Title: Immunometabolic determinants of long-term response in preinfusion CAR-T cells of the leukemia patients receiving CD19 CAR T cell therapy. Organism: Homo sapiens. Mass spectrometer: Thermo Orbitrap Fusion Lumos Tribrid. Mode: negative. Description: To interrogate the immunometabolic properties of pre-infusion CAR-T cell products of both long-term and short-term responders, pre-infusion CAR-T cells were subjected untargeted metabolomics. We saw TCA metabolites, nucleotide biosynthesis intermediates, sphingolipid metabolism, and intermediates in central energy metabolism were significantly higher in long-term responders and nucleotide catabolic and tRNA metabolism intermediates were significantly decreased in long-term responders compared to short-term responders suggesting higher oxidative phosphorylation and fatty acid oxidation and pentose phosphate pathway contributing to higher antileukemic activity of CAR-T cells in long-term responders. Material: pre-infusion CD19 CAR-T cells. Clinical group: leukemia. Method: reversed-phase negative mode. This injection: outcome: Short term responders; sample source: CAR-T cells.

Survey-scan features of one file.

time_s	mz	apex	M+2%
82	114.934	3.1e5	-
82	135.902	2.5e5	-
82	115.004	1.5e5	-
82	231.932	1.4e5	-
82	219.863	1.1e5	-
82	251.822	1.1e5	-
82	199.901	1.0e5	-
82	126.881	9.4e4	-
82	219.846	7.9e4	-
82	162.894	7.7e4	-
82	172.868	7.0e4	-
82	604.071	6.2e4	-
82	160.893	5.4e4	-
82	329.839	5.2e4	-
83	197.903	2.9e5	-
83	115.921	1.5e5	-
83	342.825	9.4e4	-
83	192.929	8.3e4	-
83	136.895	7.9e4	-
83	309.880	7.3e4	-
83	164.928	6.5e4	-
83	371.901	5.7e4	-
85	166.018	2.8e5	-
85	112.999	2.4e5	-
85	202.057	2.1e5	-
85	118.927	2.0e5	-
85	180.900	1.6e5	-
85	202.476	9.9e4	-
85	136.910	9.6e4	-
85	123.947	9.3e4	-
85	420.842	8.2e4	-
85	307.856	6.8e4	-
85	410.813	6.6e4	-
85	213.873	6.5e4	-
86	261.851	1.9e5	-
86	150.042	2.1e5	-
86	352.854	1.6e5	-
86	146.046	1.1e5	-
86	184.916	6.9e4	-
86	146.924	6.4e4	-
88	119.908	1.2e5	-
88	163.898	1.2e5	-
88	122.025	1.1e5	-
88	489.935	6.7e4	-
88	391.017	3.7e5	-
88	114.934	3.1e5	-
88	442.988	2.6e5	-
88	421.946	2.6e5	-
88	144.924	2.1e5	-
88	421.006	2.0e5	-
88	412.999	1.7e5	-
88	275.089	1.7e5	-
88	100.934	1.6e5	-
88	402.970	1.6e5	-
88	647.066	1.5e5	-
88	411.918	1.5e5	-
88	141.913	1.5e5	-
88	111.020	1.2e5	-
88	129.937	1.0e5	-
88	669.048	9.4e4	-
88	462.947	9.2e4	-
88	121.030	8.1e4	-
88	155.866	8.0e4	-
88	137.899	7.8e4	-
88	412.925	7.0e4	-
88	569.058	7.0e4	-
88	447.894	6.6e4	-
88	302.005	5.6e4	-
88	413.915	5.4e4	-
88	134.866	5.1e4	-
88	559.029	5.1e4	-
88	444.937	5.1e4	-
88	479.905	5.0e4	-
88	404.967	5.0e4	-
89	202.096	2.8e5	-
89	202.102	1.7e5	-
89	202.473	1.5e5	-
89	201.682	1.4e5	-
89	202.109	1.0e5	-
89	178.293	5.4e4	-
89	202.061	3.7e5	-
89	202.059	3.6e5	-
89	200.967	5.9e4	-
90	270.052	3.4e5	25
90	189.034	1.8e5	-
90	394.174	3.8e5	-
90	141.913	3.7e5	-
90	269.045	3.7e5	-
90	207.044	3.4e5	-
90	225.055	2.7e5	-
90	286.961	2.7e5	-
90	135.902	2.4e5	-
90	284.964	2.3e5	-
90	473.298	2.0e5	-
90	136.892	2.0e5	-
90	118.927	2.0e5	-
90	259.016	2.0e5	-
90	351.177	1.9e5	-
90	501.071	1.8e5	-
90	100.934	1.7e5	-
